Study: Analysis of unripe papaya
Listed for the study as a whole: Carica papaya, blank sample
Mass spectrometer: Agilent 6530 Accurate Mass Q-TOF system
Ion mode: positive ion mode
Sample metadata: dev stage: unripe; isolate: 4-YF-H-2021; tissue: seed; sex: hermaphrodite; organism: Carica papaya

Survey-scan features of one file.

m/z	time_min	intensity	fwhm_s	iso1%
139.051	2.43	1.2e3	2	-
148.073	2.44	3.2e3	7	-
123.511	2.44	1.9e3	12	-
250.123	2.44	1.6e3	7	-
107.996	2.44	1.6e3	9	-
294.018	2.44	1.3e3	4	-
131.048	2.45	2.2e3	9	-
157.006	2.45	2.0e3	12	-
471.078	2.45	1.4e3	5	-
246.987	2.45	1.4e3	3	-
126.967	2.45	1.2e3	14	-
325.113	2.45	1.2e3	3	-
107.997	2.45	1.6e3	2	-
141.015	2.45	1.4e3	4	-
206.061	2.45	1.7e3	2	-
155.078	2.45	1.4e3	8	-
95.000	2.45	1.3e3	7	-
277.099	2.47	1.8e3	4	-
143.036	2.47	1.3e3	3	-
248.116	2.47	1.5e3	3	-
224.006	2.47	1.9e3	10	-
286.917	2.47	1.7e3	13	-
158.979	2.47	1.2e3	4	-
424.155	2.47	1.2e3	4	-
224.079	2.48	2.6e3	3	-
231.989	2.48	2.2e3	4	-
206.066	2.48	2.0e3	2	-
226.069	2.48	2.6e3	4	-
215.038	2.48	2.0e3	16	-
369.007	2.48	1.5e3	6	-
294.110	2.49	2.5e3	3	-
448.088	2.49	2.0e3	6	-
139.054	2.49	1.3e3	7	-
310.124	2.49	2.3e3	1	-
232.537	2.49	1.9e3	4	-
124.012	2.49	1.4e3	4	-
113.963	2.50	2.8e3	20	-
314.088	2.50	2.3e3	2	-
233.104	2.50	1.2e3	3	-
101.014	2.50	2.6e3	2	-
239.976	2.50	1.6e3	8	-
237.967	2.50	1.5e3	4	-
129.016	2.50	1.2e3	8	-
301.036	2.50	1.6e3	4	-
136.059	2.51	2.5e3	4	-
126.041	2.51	1.8e3	10	-
206.063	2.51	1.9e3	2	-
131.048	2.51	1.6e3	6	-
360.146	2.52	2.3e3	16	-
82.013	2.52	1.5e3	18	-
314.094	2.53	2.2e3	2	-
199.022	2.53	1.3e3	7	-
224.075	2.53	2.7e3	3	-
224.106	2.53	1.8e3	1	-
153.024	2.53	1.3e3	2	-
151.038	2.54	1.8e3	4	-
231.986	2.54	1.4e3	2	-
214.001	2.54	1.2e3	4	-
157.999	2.55	1.3e3	3	-
151.042	2.55	2.2e3	4	-
231.007	2.55	1.2e3	2	-
278.113	2.55	1.5e3	2	-
351.173	2.55	1.4e3	2	-
277.095	2.56	1.3e3	2	-
314.100	2.56	1.9e3	2	-
206.063	2.56	1.8e3	2	-
158.001	2.57	1.5e3	2	-
152.021	2.57	3.1e3	3	-
224.109	2.58	1.5e3	2	-
157.001	2.58	1.2e3	1	-
215.039	2.58	1.3e3	6	-
154.965	2.58	1.2e3	15	-
204.996	2.59	1.9e3	11	-
218.134	2.60	2.0e3	10	-
277.099	2.60	1.3e3	5	-
151.038	2.61	2.7e3	4	-
321.957	2.61	1.2e3	2	-
307.081	2.62	3.0e3	5	-
169.042	2.62	1.3e3	2	-
158.000	2.64	1.9e3	8	-
124.038	2.64	1.5e3	3	-
130.965	2.64	1.3e3	8	-
188.091	2.64	1.3e3	5	-
206.064	2.65	1.4e3	3	-
263.079	2.65	1.3e3	2	-
276.094	2.67	1.6e3	6	-
314.097	2.67	2.6e3	6	-
142.999	2.69	1.7e3	6	-
178.052	2.69	1.3e3	5	-
441.147	2.69	1.4e3	3	-
307.086	2.69	1.3e3	2	-
226.068	2.70	2.1e3	9	-
310.124	2.70	1.2e3	3	-
247.126	2.71	2.2e3	7	-
169.043	2.71	1.3e3	7	-
127.026	2.72	4.1e3	17	-
96.960	2.72	1.7e3	16	-
158.002	2.72	1.6e3	6	-
122.963	2.73	1.7e3	19	-
140.954	2.74	1.4e3	12	-
